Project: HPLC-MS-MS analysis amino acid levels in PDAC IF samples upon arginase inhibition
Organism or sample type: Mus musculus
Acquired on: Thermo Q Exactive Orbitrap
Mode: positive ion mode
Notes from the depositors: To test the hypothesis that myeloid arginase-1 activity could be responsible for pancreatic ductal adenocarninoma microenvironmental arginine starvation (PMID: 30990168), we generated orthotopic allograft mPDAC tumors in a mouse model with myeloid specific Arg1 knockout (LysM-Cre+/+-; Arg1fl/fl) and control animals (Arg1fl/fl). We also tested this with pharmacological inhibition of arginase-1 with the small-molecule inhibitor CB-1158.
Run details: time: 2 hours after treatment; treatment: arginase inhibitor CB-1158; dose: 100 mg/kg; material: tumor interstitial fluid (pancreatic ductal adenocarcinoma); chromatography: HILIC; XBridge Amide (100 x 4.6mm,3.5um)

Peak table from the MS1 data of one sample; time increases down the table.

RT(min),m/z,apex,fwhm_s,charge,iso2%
8.81,410.978,8.9e4,6,-,-
8.81,214.011,7.5e4,7,-,-
8.83,407.996,4.4e5,9,-,-
8.83,408.980,4.4e5,7,-,-
8.83,370.040,3.7e5,9,-,-
8.83,134.128,3.1e5,6,-,-
8.83,362.131,3.1e5,9,-,-
8.83,146.124,2.8e5,9,-,-
8.83,446.936,2.8e5,6,-,-
8.83,476.983,1.8e5,6,-,-
8.83,209.012,8.7e4,7,-,-
8.85,198.052,7.4e5,13,-,-
8.85,229.986,4.2e5,9,-,-
8.85,394.965,4.0e5,7,-,-
8.85,276.000,3.5e5,10,-,-
8.85,146.112,2.9e5,7,-,-
8.85,174.149,2.7e5,10,-,-
8.85,369.056,2.6e5,9,-,-
8.85,245.954,2.2e5,9,-,-
8.85,129.139,1.8e5,12,-,-
8.85,431.118,1.6e5,6,-,-
8.85,208.048,1.4e5,6,-,-
8.85,135.977,1.3e5,15,-,-
8.85,194.966,6.4e4,7,-,-
8.88,193.982,4.8e5,19,-,-
8.88,393.981,4.3e5,7,-,-
8.88,432.920,2.7e5,7,-,-
8.88,480.090,2.6e5,7,-,-
8.88,88.039,2.4e5,10,-,-
8.88,462.967,2.4e5,7,-,-
8.88,96.927,2.4e5,7,-,-
8.88,356.025,2.3e5,7,-,-
8.88,263.926,2.2e5,9,-,-
8.88,152.022,2.1e5,23,-,-
8.88,475.999,2.0e5,7,-,-
8.88,407.012,2.0e5,6,-,-
8.88,116.030,1.8e5,7,-,-
8.88,469.073,9.6e4,7,-,-
8.88,277.104,8.3e4,13,-,-
8.88,188.911,8.3e4,10,-,-
8.90,125.000,8.2e5,6,-,-
8.90,210.940,6.4e5,14,-,-
8.90,194.032,5.6e5,17,-,-
8.90,154.955,2.8e5,13,-,-
8.90,380.949,2.4e5,7,-,-
8.90,153.949,2.3e5,10,-,-
8.90,237.979,1.9e5,22,-,-
8.90,322.962,1.8e5,9,-,-
8.90,431.936,1.7e5,6,-,-
8.90,385.959,1.5e5,6,-,-
8.90,441.056,1.5e5,6,-,-
8.90,359.904,1.4e5,10,-,-
8.90,260.944,1.3e5,7,-,-
8.90,304.990,1.3e5,6,-,-
8.90,403.100,1.3e5,6,-,-
8.90,198.993,1.1e5,16,-,-
8.90,99.055,1.0e5,14,-,-
8.90,233.078,9.3e4,9,-,-
8.90,136.957,9.1e4,13,-,-
8.90,202.066,9.0e4,6,-,-
8.90,74.023,8.3e4,10,-,-
8.90,173.021,7.6e4,9,-,-
8.90,138.052,5.4e4,10,-,-
8.92,156.042,8.3e5,6,-,-
8.92,203.044,8.3e5,16,-,-
8.92,282.050,6.3e5,7,-,-
8.92,389.951,5.3e5,9,-,-
8.92,144.065,3.3e5,13,-,-
8.92,139.015,3.0e5,10,-,-
8.92,418.941,2.8e5,9,-,-
8.92,418.905,2.0e5,9,-,-
8.92,249.928,1.9e5,13,-,-
8.92,195.977,1.7e5,10,-,-
8.92,116.034,1.6e5,12,-,-
8.92,396.174,1.4e5,6,-,-
8.92,423.915,1.1e5,6,-,-
8.92,87.055,9.1e4,9,-,-
8.92,352.954,8.8e4,6,-,-
8.92,92.046,7.1e4,9,-,-
8.95,348.069,8.7e5,13,1,-
8.95,252.923,4.4e5,10,-,-
8.95,237.987,4.1e5,10,-,-
8.95,428.024,3.9e5,9,-,-
8.95,307.933,3.8e5,10,-,-
8.95,118.079,3.2e5,17,-,-
8.95,270.162,2.6e5,27,-,-
8.95,216.965,2.5e5,10,-,-
8.95,492.019,2.2e5,7,-,-
8.95,347.886,2.0e5,9,-,-
8.95,465.980,1.9e5,7,-,-
8.95,242.997,1.7e5,11,-,-
8.95,110.071,1.6e5,20,-,-
8.95,350.899,1.5e5,16,-,-
8.95,380.026,1.5e5,6,-,-
8.95,390.068,1.5e5,7,-,-
8.95,116.891,1.5e5,17,-,-
8.95,361.231,1.4e5,6,-,-
8.95,472.086,1.3e5,9,-,-
8.95,487.928,1.3e5,7,-,-
8.95,391.949,1.2e5,7,-,-
